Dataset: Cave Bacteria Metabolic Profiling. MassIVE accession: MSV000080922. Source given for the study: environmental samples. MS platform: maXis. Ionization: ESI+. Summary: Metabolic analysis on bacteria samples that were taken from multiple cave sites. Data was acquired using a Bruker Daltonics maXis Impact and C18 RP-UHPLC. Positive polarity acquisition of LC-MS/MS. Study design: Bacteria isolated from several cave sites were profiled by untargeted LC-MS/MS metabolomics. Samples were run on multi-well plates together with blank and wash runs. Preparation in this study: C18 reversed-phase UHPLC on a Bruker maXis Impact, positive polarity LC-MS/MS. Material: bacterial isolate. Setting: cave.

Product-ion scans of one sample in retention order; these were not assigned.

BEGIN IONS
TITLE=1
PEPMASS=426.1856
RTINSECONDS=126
86.0959 88
129.1035 52
134.0611 86
136.0737 86
152.0704 78
155.1157 80
164.1057 167
180.0655 83
195.1108 78
197.1282 150
205.1317 72
217.1168 191
233.1253 61
243.1351 129
251.1386 999
252.1404 141
279.1341 111
314.1701 89
END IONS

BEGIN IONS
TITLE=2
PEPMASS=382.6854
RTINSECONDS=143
84.0827 357
102.0523 250
110.0704 236
120.0811 381
129.1021 439
130.0865 265
147.1120 317
167.0817 855
178.0502 565
181.0977 261
183.1510 513
195.0783 712
213.0861 290
217.1338 304
227.1217 233
244.1651 999
264.1334 245
286.1772 430
END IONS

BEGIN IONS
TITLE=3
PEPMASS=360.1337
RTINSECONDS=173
110.0708 23
116.0726 32
120.0810 40
128.1075 21
130.0648 40
143.0740 20
144.0801 168
145.0847 23
146.0581 32
154.0647 45
169.0760 999
170.0798 128
171.0916 83
197.0699 98
198.0733 27
213.1211 50
215.0815 93
229.1524 20
END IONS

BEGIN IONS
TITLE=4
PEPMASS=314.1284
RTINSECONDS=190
91.0548 16
115.0532 18
116.0700 27
130.0645 51
132.0447 22
142.0623 23
143.0745 17
144.0803 22
146.0604 71
155.0601 18
158.0599 50
168.0683 81
169.0762 999
170.0783 178
184.0772 16
188.0689 56
199.0870 21
314.1277 102
END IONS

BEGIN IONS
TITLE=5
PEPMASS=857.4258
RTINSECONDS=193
155.0810 149
230.1136 71
256.1277 83
284.1239 668
285.1251 103
369.2118 234
370.2104 66
397.2076 559
398.2101 130
468.2804 61
496.2746 299
498.2199 87
611.3004 196
643.3281 999
644.3308 265
645.3335 73
710.3684 89
857.4222 199
END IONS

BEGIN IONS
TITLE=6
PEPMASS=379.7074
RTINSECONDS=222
118.0857 130
120.0806 250
141.1026 110
143.1177 217
169.0963 129
169.1334 92
171.1127 230
183.1120 177
197.1275 88
199.1076 236
217.1332 999
218.1354 161
227.1026 281
229.1178 198
245.1275 382
268.1649 132
316.1646 59
344.1826 122
END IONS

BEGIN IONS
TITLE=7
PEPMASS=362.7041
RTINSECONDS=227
116.0702 495
120.0815 269
127.0866 145
130.0661 154
143.0705 107
155.0819 619
182.0812 146
183.1512 331
217.1331 999
218.1373 128
227.1137 150
228.0996 103
240.1727 105
245.1275 413
252.1331 126
273.1269 113
337.2241 136
349.1792 89
END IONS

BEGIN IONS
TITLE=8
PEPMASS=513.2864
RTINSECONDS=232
120.0803 397
126.0544 93
167.1174 83
171.1482 251
195.1121 240
199.1440 88
209.0903 121
217.1331 371
227.1019 105
245.1147 999
246.1177 141
342.1797 488
358.2104 126
427.2684 210
455.2632 443
456.2663 150
472.2895 236
486.2692 85
END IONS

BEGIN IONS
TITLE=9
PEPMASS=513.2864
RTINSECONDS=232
120.0809 385
126.0552 105
167.1177 118
171.1494 295
195.1120 223
199.1441 77
209.0918 98
217.1335 375
245.1155 999
246.1187 114
342.1799 429
343.1829 94
358.2105 129
427.2686 187
455.2648 349
456.2659 107
472.2904 151
486.2699 79
END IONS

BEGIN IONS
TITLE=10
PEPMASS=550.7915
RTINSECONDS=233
116.0708 98
133.0605 97
136.0750 334
155.0824 430
183.1492 366
213.0872 214
213.1227 131
217.1327 273
230.1131 999
231.1155 124
235.1436 186
240.1702 98
245.1278 173
252.1341 197
263.1381 119
337.2224 423
365.2175 258
399.1996 106
END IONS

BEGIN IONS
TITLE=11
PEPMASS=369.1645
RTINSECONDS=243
110.0711 71
116.0713 101
120.0456 115
130.0652 359
132.0446 149
146.0225 196
156.0693 127
157.0760 964
158.0598 308
159.0920 121
167.0595 130
169.0745 90
170.1518 77
185.0698 999
186.0732 206
195.0552 65
203.0818 203
213.0664 187
END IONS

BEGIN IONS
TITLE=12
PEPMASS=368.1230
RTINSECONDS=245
109.0630 224
116.0706 321
130.0669 233
146.0232 225
154.0658 233
157.0764 795
158.0626 330
159.0607 252
159.0946 310
167.0579 236
168.1699 353
185.0704 999
186.0727 301
203.0821 310
213.0636 391
265.1219 294
266.1690 326
267.1653 245
END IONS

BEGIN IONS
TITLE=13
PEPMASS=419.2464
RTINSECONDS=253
110.0729 256
120.0824 532
129.1050 310
155.0832 961
183.1487 866
197.1291 238
206.0559 227
217.1334 441
229.1536 999
245.1250 312
252.1344 474
273.1284 338
274.1282 289
325.0139 390
337.2209 316
353.0073 389
355.0027 283
417.0191 450
END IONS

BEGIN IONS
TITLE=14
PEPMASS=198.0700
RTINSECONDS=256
98.0596 48
114.0453 69
124.1116 59
128.0498 72
129.0603 52
130.0658 115
141.0617 52
154.0658 351
155.0676 138
156.0788 67
170.0827 90
173.0276 61
179.0578 79
181.0752 999
182.0833 475
183.0847 91
186.0376 226
198.0733 85
END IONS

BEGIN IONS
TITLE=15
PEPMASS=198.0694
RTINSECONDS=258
98.0622 92
129.0571 90
130.0648 108
140.0494 51
141.0552 90
154.0651 421
155.0702 82
156.0794 55
168.0644 53
169.0753 196
170.0831 128
171.0854 55
173.0302 175
179.0620 62
181.0763 999
182.0832 809
183.0850 161
186.0353 217
END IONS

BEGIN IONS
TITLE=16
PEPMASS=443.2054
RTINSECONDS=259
84.0442 56
116.0720 51
120.0801 60
130.0665 64
169.0749 80
182.0849 191
196.0849 52
197.0952 75
198.1033 90
199.1032 48
209.0953 112
235.1245 41
263.1341 44
300.1489 999
301.1516 389
328.1511 60
346.1572 85
443.2048 440
END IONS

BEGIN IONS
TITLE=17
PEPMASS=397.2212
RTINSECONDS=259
116.0680 131
169.0778 159
183.0936 248
197.0947 128
210.0644 193
211.0874 135
213.0471 332
231.1248 144
252.1485 999
253.1528 375
256.0705 262
264.0758 139
284.0673 149
298.1543 193
351.1491 202
395.1294 759
395.1974 142
397.2213 580
END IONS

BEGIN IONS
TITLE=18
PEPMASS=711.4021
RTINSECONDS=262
197.1278 252
199.1084 482
227.1004 717
229.1170 547
229.1515 233
230.1134 222
297.1896 210
298.1762 341
342.1778 164
344.1804 999
345.1868 208
382.1739 320
397.2401 463
427.2684 163
495.2584 224
496.3116 499
583.3234 441
584.3288 212
END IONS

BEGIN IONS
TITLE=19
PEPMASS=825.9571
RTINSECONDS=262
120.0845 298
183.1486 361
199.1049 365
213.1199 594
215.1371 324
217.1336 308
227.1060 444
229.1177 289
229.1511 500
230.1138 999
244.1278 553
326.2092 414
344.1805 599
345.1846 470
455.2604 312
583.3188 400
584.3246 280
725.4094 389
END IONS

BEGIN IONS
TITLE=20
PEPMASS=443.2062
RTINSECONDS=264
110.0714 114
120.0814 103
130.0655 124
167.0600 96
169.0768 99
170.0808 86
175.0855 80
182.0845 163
185.0692 104
198.1031 101
250.1329 824
251.1358 159
252.0747 306
268.1061 295
300.1490 999
301.1497 284
302.1485 83
443.2056 692
END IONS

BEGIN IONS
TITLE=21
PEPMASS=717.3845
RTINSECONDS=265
116.0711 310
120.0823 444
129.1015 329
169.1325 483
183.1467 411
215.1303 238
226.1179 216
229.1195 331
229.1528 325
235.1153 304
245.1116 999
310.1373 306
342.1769 259
360.1858 216
381.2125 356
409.2097 380
410.2034 212
583.3274 249
END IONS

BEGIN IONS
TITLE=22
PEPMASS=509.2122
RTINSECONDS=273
105.0344 169
130.0502 210
132.0452 124
147.0760 116
159.0575 114
223.0772 116
250.0598 675
251.0631 140
252.1470 336
253.1545 123
267.0860 999
268.0700 941
318.1526 148
334.1145 144
335.1498 715
336.1530 166
365.2278 130
376.2269 147
END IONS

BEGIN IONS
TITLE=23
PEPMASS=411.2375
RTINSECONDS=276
110.0679 35
129.1025 32
182.0830 59
196.0844 33
197.0932 196
198.0997 54
210.1032 29
211.1084 29
236.1161 63
237.1249 92
252.1483 999
253.1506 132
266.1627 100
296.0999 44
297.1667 31
298.1567 108
299.1611 52
411.2377 530
END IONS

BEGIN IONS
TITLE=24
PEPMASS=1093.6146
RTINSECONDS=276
199.1052 59
227.1021 181
229.1169 67
247.1275 65
326.1734 50
342.1834 61
344.1803 999
345.1825 187
454.2293 60
455.2617 93
472.2366 73
583.3237 218
584.3243 91
638.3503 56
926.4971 278
927.4971 188
1032.6027 74
1033.6023 45
END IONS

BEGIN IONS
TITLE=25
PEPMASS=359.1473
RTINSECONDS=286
91.0541 999
95.0508 154
105.0322 316
107.0491 117
111.0461 119
112.1169 130
123.1138 151
129.0573 205
136.8662 130
161.0758 136
167.0048 132
195.0673 128
203.0822 141
238.1608 147
242.1437 125
247.0789 122
249.0716 185
330.1335 147
END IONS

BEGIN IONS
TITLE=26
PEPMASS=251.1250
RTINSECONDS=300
79.0568 538
86.0962 449
96.0612 431
96.0768 461
98.9918 650
107.0846 461
130.0372 455
146.0208 414
147.0603 591
164.9970 461
169.0872 449
170.9581 431
213.0439 999
221.0665 639
222.0860 420
222.1623 414
239.0496 881
249.0678 775
END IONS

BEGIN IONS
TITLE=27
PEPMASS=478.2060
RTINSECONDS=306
77.0391 162
105.0333 702
106.0387 323
116.0705 327
120.0815 182
129.1025 155
187.0409 163
211.1416 177
212.1278 307
231.1235 452
250.0635 218
259.1203 182
267.0870 380
268.0677 288
335.1486 999
336.1555 233
351.1209 356
478.2029 793
END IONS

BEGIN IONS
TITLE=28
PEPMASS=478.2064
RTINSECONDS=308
84.0833 94
105.0334 999
116.0692 94
186.1030 107
212.1270 130
222.0690 106
225.1449 116
227.1137 105
231.1209 375
250.0598 216
260.0825 110
266.1278 115
267.0847 111
268.0719 135
277.1425 110
335.1489 345
336.1489 130
478.2040 216
END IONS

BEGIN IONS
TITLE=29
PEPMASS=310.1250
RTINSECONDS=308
86.0980 127
95.0934 122
115.0402 129
123.1138 232
128.0708 160
147.0820 131
156.9824 150
167.0599 999
168.0640 213
171.0335 182
185.0697 719
195.0543 139
205.8208 141
213.0666 299
214.0661 175
248.1146 416
249.1124 139
266.1270 626
END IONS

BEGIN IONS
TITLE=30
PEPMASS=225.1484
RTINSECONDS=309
81.0701 199
89.0462 156
105.0750 160
110.0668 143
111.0786 151
121.0720 172
122.0770 187
128.0303 137
149.0583 301
154.0621 151
177.0912 340
181.0384 149
181.0753 272
195.0979 274
207.0231 184
207.0517 145
210.1236 230
225.1481 999
END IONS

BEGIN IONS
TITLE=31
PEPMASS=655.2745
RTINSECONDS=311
83.0599 31
85.0865 41
121.0799 32
129.1020 53
147.0483 29
155.0929 29
169.1292 34
183.0939 33
227.0448 35
268.9304 31
315.2094 29
396.0813 31
398.1332 28
452.1657 28
485.6742 29
522.1784 29
596.2538 37
655.2726 999
END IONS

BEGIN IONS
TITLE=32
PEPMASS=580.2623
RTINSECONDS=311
84.0774 139
98.9841 107
116.0692 96
129.1020 131
155.0109 426
187.1524 112
227.1796 92
229.0456 118
229.1146 94
255.1282 112
273.1395 115
285.2415 999
286.2460 324
365.2045 106
421.2310 185
464.1809 96
468.5465 92
492.9158 92
END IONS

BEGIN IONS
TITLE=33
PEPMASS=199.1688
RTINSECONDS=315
80.0519 119
81.0308 110
81.0584 132
92.9656 125
96.9341 116
98.0598 132
106.0649 308
107.0720 170
108.0438 285
109.0519 999
110.0722 158
113.0344 137
154.0736 509
157.0821 165
165.0736 173
169.1343 110
180.0850 143
181.0862 105
END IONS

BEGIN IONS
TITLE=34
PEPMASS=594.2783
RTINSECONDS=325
97.1044 108
110.0722 132
120.0793 86
155.0102 502
155.0880 114
173.0216 87
194.1371 88
217.1484 86
243.2284 98
268.2608 112
290.9969 106
298.2494 100
299.2570 999
300.2587 254
311.2168 97
379.2233 150
391.1858 110
435.2476 151
END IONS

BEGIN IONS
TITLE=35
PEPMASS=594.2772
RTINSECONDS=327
95.0843 126
98.9863 105
110.0700 140
154.1018 95
155.0112 603
159.0965 106
162.0814 112
173.0210 117
268.0490 133
268.2575 117
269.2630 94
299.2574 999
300.2589 276
301.2597 143
309.0141 112
311.2089 118
379.2209 210
435.2496 133
END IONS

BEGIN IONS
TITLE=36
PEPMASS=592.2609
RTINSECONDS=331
81.0701 105
84.0446 113
116.0737 139
155.0125 168
184.1056 115
196.9917 113
233.1898 107
238.1252 110
243.1282 124
252.7962 107
259.1688 116
283.1598 108
286.1445 115
297.2408 999
298.2437 307
386.1945 107
429.2419 107
439.1784 126
END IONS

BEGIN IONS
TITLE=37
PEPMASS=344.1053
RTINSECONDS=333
84.0818 251
110.0693 198
128.0731 146
156.0499 134
167.0584 999
168.0602 147
183.0553 156
185.0715 675
186.0736 227
195.0559 168
213.0632 669
248.0544 135
250.0959 756
251.0982 236
252.1649 132
298.0970 175
299.1056 175
321.0557 154
END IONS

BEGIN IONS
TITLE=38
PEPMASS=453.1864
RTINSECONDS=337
84.0464 121
86.1017 65
95.0837 82
102.0911 65
104.1045 71
107.0869 95
110.0721 60
117.0595 79
123.1190 56
124.9964 59
125.0209 68
133.0698 53
179.1126 55
184.0732 371
264.1179 70
283.2271 148
375.1573 56
453.1852 999
END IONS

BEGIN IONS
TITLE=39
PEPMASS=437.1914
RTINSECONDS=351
74.0281 25
120.0462 23
127.0830 23
136.0732 39
154.9420 28
215.0999 29
263.1143 24
266.2500 26
268.2616 60
277.1779 25
280.1589 34
285.2510 24
297.2436 67
303.1168 102
339.6566 28
351.7302 25
386.6988 25
437.1931 999
END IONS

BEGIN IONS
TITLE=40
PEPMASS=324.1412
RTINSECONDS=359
123.1161 52
140.0504 50
155.0350 43
167.0600 999
167.0890 49
168.0623 169
185.0708 990
186.0741 128
194.0693 58
195.0558 204
196.0564 38
208.0837 41
212.0812 88
213.0653 408
214.0689 99
262.1363 117
280.1434 781
281.1464 165
END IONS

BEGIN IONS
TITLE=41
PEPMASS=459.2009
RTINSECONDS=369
167.0579 128
185.0714 206
191.0831 34
195.0566 107
196.0607 51
204.9206 36
213.0658 105
248.1193 164
250.1298 42
257.0492 35
262.1252 34
266.0532 36
266.1278 999
267.1320 108
294.1203 111
299.2533 71
331.2214 36
419.2130 118
END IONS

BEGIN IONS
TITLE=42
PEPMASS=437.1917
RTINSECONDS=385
120.0788 90
128.0371 113
135.0839 113
137.1327 116
155.0359 96
158.9786 89
183.1494 136
188.0699 86
216.0717 94
227.1616 108
231.0911 86
253.1411 93
278.1582 93
307.1288 116
315.6895 92
329.2095 86
401.1014 90
437.1904 999
END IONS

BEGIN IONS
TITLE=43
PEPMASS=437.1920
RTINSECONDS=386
107.0858 105
135.0784 141
141.9802 101
154.1387 95
157.0596 96
168.1189 109
180.9555 98
183.1144 95
202.1040 101
217.9574 136
280.1549 115
303.1250 203
311.1990 112
335.1944 99
376.2012 133
405.1601 101
414.1517 107
437.1922 999
END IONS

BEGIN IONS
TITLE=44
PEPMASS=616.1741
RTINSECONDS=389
101.0673 56
129.1042 66
248.9115 71
249.1970 60
277.2802 50
297.2075 57
331.9597 57
363.0934 49
421.0652 56
477.7643 51
480.3138 49
498.1504 52
551.8013 49
557.1599 280
557.2404 52
558.1632 156
614.1815 102
616.1738 999
END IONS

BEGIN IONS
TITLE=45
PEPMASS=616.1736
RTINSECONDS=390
127.0919 54
181.0865 50
244.1210 52
276.8303 46
303.1170 72
345.2112 45
347.2263 55
357.1674 52
369.1637 45
498.1483 52
540.0028 72
554.9483 46
557.1595 234
557.5690 57
558.1634 109
559.1626 88
614.2996 55
616.1731 999
END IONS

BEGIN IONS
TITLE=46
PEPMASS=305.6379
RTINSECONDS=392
187.0817 189
201.0951 200
207.0914 326
208.0976 202
209.1073 169
215.1072 999
216.1139 183
217.1259 220
221.0900 194
222.1168 410
224.1075 239
227.1071 212
234.1125 180
236.1132 252
245.1140 602
252.1248 214
254.1208 192
275.1325 468
END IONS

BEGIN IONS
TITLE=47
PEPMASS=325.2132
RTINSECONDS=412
86.1017 156
105.0710 140
119.0856 128
128.0799 110
135.0284 138
153.0993 114
153.9983 109
159.1178 184
163.1080 138
212.8495 116
221.1031 116
237.0960 107
247.2116 110
265.0105 112
268.2790 107
283.1133 138
310.3094 130
325.2108 999
END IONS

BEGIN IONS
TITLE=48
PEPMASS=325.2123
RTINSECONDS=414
84.9601 109
86.0981 94
105.0670 88
106.0309 99
107.0526 98
109.1025 86
111.0839 92
125.0966 105
145.0641 123
155.0361 89
156.1444 89
163.1410 103
179.0888 85
200.1233 96
203.0924 92
249.0969 88
323.1912 105
325.2129 999
END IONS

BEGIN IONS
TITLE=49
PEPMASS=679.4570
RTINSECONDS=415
134.0905 33
142.0869 38
184.1165 35
226.1891 31
266.0826 30
327.1608 30
333.0692 31
333.1999 30
339.2282 35
341.2080 46
365.1360 85
409.2022 62
410.1974 45
418.7098 31
419.2265 32
470.1875 30
495.4392 35
679.4579 999
END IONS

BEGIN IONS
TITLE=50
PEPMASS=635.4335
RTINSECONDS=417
84.0957 32
135.1324 29
163.0801 32
217.1309 33
231.0943 29
235.1734 35
247.2087 31
285.2377 32
293.1780 33
307.2043 32
309.9138 32
332.0760 40
361.1685 30
365.1373 105
381.1256 30
405.9852 30
420.1893 34
635.4322 999
END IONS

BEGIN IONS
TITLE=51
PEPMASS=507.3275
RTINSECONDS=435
116.0746 39
140.0848 38
142.0595 65
155.0717 47
158.0628 39
166.8740 41
169.0818 38
184.8996 46
201.1031 47
239.0268 43
243.1192 53
257.0686 38
276.1332 37
286.8447 40
381.1962 37
423.1036 39
483.3422 39
507.3276 999
END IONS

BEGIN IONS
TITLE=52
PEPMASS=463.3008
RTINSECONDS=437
100.0748 104
106.9724 76
125.1033 71
141.0983 77
155.0633 82
159.0164 77
162.9058 74
225.1582 74
239.1959 98
268.9991 80
286.0776 71
292.1069 88
323.2466 75
337.1659 169
345.2311 90
366.2749 72
454.4346 75
463.3005 999
END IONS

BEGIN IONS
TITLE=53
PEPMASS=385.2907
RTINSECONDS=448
109.1046 106
116.0703 103
136.0755 96
154.9371 96
177.1310 96
187.0845 139
193.9267 95
200.0249 105
222.1239 95
225.0576 108
255.0932 118
270.8899 121
283.0430 113
324.3204 152
327.2265 335
342.2443 145
365.3624 103
385.2917 999
END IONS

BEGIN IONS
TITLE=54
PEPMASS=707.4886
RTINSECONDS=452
89.0611 43
111.9381 29
117.9883 28
191.1107 29
245.8388 28
266.1766 30
283.2721 40
313.2784 29
321.2363 38
327.2315 76
338.1453 34
385.2110 28
413.2707 31
537.4909 107
538.4901 38
563.5139 48
564.5168 32
707.4886 999
END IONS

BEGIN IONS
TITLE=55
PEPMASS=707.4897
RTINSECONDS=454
120.0745 45
135.0838 42
149.1262 39
233.1323 38
321.2326 51
326.2122 57
327.2317 60
332.1266 39
343.2238 76
450.2236 39
453.2655 52
534.0770 39
537.4815 135
538.4972 39
564.4989 41
622.1088 41
631.8191 38
707.4881 999
END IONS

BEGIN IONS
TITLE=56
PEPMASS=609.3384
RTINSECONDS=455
229.9895 21
283.2648 30
301.1358 21
305.2048 30
307.2185 26
309.2024 22
309.2348 24
311.0694 19
311.1922 20
313.2192 34
321.2397 46
322.2354 52
323.2292 27
327.2274 214
328.2319 78
343.2132 33
593.2932 19
609.3378 999
END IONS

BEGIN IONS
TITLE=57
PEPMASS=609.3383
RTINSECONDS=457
162.1396 68
211.1438 70
219.2066 64
291.2315 93
293.2122 95
301.1064 62
301.1391 87
311.2583 74
327.1356 77
327.2286 339
328.2305 185
349.2309 78
371.2177 66
461.6706 64
473.2828 64
563.3102 75
607.3174 83
609.3375 999
END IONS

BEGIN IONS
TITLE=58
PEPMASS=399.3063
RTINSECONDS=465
93.0767 60
118.0660 37
128.9541 49
130.0648 67
143.0742 38
144.1032 44
153.0869 40
158.9886 46
159.0975 70
165.1298 37
187.0055 40
197.1340 44
310.1446 51
311.2955 117
312.2947 61
313.2906 41
397.3181 167
399.3058 999
END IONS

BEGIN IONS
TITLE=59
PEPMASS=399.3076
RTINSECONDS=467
95.0954 77
131.9774 53
140.9848 57
149.0970 68
160.0984 66
169.0946 53
172.1375 53
225.1349 61
233.1868 55
237.2352 67
284.2603 55
307.9745 55
311.2922 216
312.3000 58
347.9861 63
397.2769 98
397.3249 357
399.3069 999
END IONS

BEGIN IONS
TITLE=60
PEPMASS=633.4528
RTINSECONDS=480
123.1168 40
269.1848 36
279.1969 45
301.1444 36
301.1858 43
305.2450 58
311.1221 38
327.2303 107
328.2329 40
337.1677 41
351.2451 94
351.7488 40
352.2574 67
396.0814 37
438.1919 40
496.4423 42
557.2314 38
633.4514 999
END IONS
